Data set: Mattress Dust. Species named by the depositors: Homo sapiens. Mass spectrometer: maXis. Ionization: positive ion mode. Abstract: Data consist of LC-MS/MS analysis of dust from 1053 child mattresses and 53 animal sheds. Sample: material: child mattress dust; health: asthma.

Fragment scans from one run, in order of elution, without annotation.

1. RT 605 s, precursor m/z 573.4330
large, >33%: 573.434. small, <8%: 571.400.

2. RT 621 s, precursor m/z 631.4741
large, >33%: 631.475. small, <8%: 628.405 / 628.908.

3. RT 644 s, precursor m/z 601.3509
large, >33%: 189.055. medium, 8-33%: 135.043 / 161.063 / 161.098 / 190.058 / 321.149 / 322.155. small, <8%: 147.118 / 162.097 / 215.104 / 253.157 / 281.153 / 282.164 / 293.151 / 295.096 / 599.444.

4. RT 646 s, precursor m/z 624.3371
large, >33%: 511.208 / 512.209 / 624.337. medium, 8-33%: 278.092 / 279.099.

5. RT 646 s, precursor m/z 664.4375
large, >33%: 664.435. medium, 8-33%: 144.076. small, <8%: 133.088 / 134.088 / 166.089 / 188.103 / 377.203.

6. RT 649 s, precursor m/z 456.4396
large, >33%: 397.365 / 456.438. medium, 8-33%: 398.369.

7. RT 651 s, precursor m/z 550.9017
large, >33%: 173.153.

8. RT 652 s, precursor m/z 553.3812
large, >33%: 553.380. small, <8%: 371.247 / 429.278.

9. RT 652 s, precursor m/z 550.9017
large, >33%: 173.154.

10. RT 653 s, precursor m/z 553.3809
large, >33%: 553.382. small, <8%: 370.266.

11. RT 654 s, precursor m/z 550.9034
large, >33%: 173.152.

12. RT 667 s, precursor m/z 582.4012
large, >33%: 582.403. small, <8%: 115.112 / 173.153 / 389.247 / 429.269.

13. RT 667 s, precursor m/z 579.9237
large, >33%: 173.151 / 174.157 / 231.196 / 369.256.

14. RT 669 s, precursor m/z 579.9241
large, >33%: 173.154 / 255.159 / 369.261.

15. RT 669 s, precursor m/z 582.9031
large, >33%: 582.903. small, <8%: 117.090 / 173.154.

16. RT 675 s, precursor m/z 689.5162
large, >33%: 689.514. small, <8%: 687.506.

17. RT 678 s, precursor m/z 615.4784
large, >33%: 615.480. small, <8%: 611.925 / 612.914.

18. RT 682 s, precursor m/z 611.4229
large, >33%: 611.425. small, <8%: 173.154 / 231.194 / 543.385.

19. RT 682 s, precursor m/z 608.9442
large, >33%: 115.109 / 173.153 / 231.200. medium, 8-33%: 429.284 / 447.284.

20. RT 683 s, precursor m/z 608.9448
large, >33%: 173.154 / 545.372. medium, 8-33%: 231.195 / 232.201 / 485.357.

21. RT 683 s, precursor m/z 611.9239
large, >33%: 611.921. small, <8%: 173.153 / 174.159.

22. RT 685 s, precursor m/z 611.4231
large, >33%: 611.422. small, <8%: 115.110 / 173.154 / 563.367.

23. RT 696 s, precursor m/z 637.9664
large, >33%: 115.111 / 173.154. medium, 8-33%: 175.135 / 369.261 / 429.280 / 515.377.

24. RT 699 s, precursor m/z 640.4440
large, >33%: 640.443. small, <8%: 115.110 / 173.153 / 231.194 / 429.276 / 485.340.

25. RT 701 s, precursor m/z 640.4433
large, >33%: 640.443. small, <8%: 115.111 / 173.154 / 331.200 / 371.243 / 427.291.

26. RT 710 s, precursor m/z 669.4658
large, >33%: 669.464. small, <8%: 115.112 / 173.152.

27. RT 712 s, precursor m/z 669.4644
large, >33%: 669.464. small, <8%: 115.111 / 173.155 / 174.157 / 369.257 / 371.244.

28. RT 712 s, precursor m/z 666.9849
large, >33%: 173.153 / 185.134. medium, 8-33%: 115.112 / 231.195 / 233.176.

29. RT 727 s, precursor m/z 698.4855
large, >33%: 698.485. medium, 8-33%: 173.152. small, <8%: 214.154 / 487.319.

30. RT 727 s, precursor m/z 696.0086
large, >33%: 173.153 / 174.156 / 233.169 / 311.216.

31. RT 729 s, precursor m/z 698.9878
large, >33%: 698.987. medium, 8-33%: 173.153. small, <8%: 115.112 / 174.152 / 214.153 / 427.304 / 429.291.

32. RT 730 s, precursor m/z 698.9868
large, >33%: 698.986. medium, 8-33%: 173.155. small, <8%: 231.198 / 311.216 / 371.239 / 429.279.

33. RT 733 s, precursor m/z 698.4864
large, >33%: 698.484. medium, 8-33%: 173.154. small, <8%: 117.090.

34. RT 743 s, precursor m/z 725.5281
large, >33%: 173.154 / 185.131 / 231.192.

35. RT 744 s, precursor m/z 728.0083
large, >33%: 728.005. medium, 8-33%: 173.156. small, <8%: 117.091 / 214.159 / 231.193 / 429.282.

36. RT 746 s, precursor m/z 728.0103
large, >33%: 728.008. medium, 8-33%: 173.152 / 214.155.

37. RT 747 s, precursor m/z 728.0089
large, >33%: 728.008. medium, 8-33%: 115.114. small, <8%: 173.154 / 231.196 / 429.288.
